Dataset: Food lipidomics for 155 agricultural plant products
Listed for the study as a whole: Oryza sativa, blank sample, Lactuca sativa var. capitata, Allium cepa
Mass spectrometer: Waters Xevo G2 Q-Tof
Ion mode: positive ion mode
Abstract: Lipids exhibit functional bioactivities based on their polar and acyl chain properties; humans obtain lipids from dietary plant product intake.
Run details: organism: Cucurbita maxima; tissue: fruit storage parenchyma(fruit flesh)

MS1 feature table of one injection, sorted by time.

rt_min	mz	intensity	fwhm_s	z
5.67	969.7890	1.5e3	1	-
5.67	811.6203	1.3e3	6	-
5.67	840.6788	1.0e3	4	1
5.67	837.6507	9.1e2	8	1
5.67	860.6489	6.3e2	3	-
5.67	976.7837	5.4e2	9	-
5.67	1044.7860	5.4e2	2	1
5.67	780.5512	5.2e2	4	-
5.68	874.7015	1.3e3	3	1
5.68	974.7685	1.3e3	5	-
5.68	843.6712	1.1e3	3	-
5.68	908.7145	8.1e2	12	-
5.68	869.7201	8.0e2	3	-
5.68	617.5396	7.9e2	2	-
5.68	955.7738	7.3e2	2	-
5.68	880.7568	6.6e2	4	-
5.68	995.7975	6.0e2	6	-
5.68	1005.7750	4.9e2	3	-
5.68	797.6760	4.6e2	2	-
5.68	991.7745	4.4e2	5	-
5.68	837.6299	4.4e2	4	-
5.68	712.5065	4.4e2	8	-
5.68	207.1588	4.1e2	6	-
5.68	898.7478	3.5e2	2	-
5.68	752.6284	3.3e2	3	-
5.68	652.6138	1.5e3	4	-
5.68	843.6588	1.2e3	4	-
5.68	552.4288	1.0e3	5	-
5.68	553.4401	1.0e3	4	-
5.68	932.7788	9.2e2	8	-
5.68	938.7603	7.9e2	3	1
5.68	783.5727	6.8e2	4	-
5.68	756.5511	6.3e2	1	-
5.68	167.0342	4.6e2	21	-
5.68	915.5685	4.3e2	3	-
5.69	949.8031	1.5e3	3	-
5.69	924.6965	1.2e3	2	-
5.69	909.7100	1.2e3	1	-
5.69	960.7673	1.0e3	3	-
5.69	988.7970	9.8e2	2	-
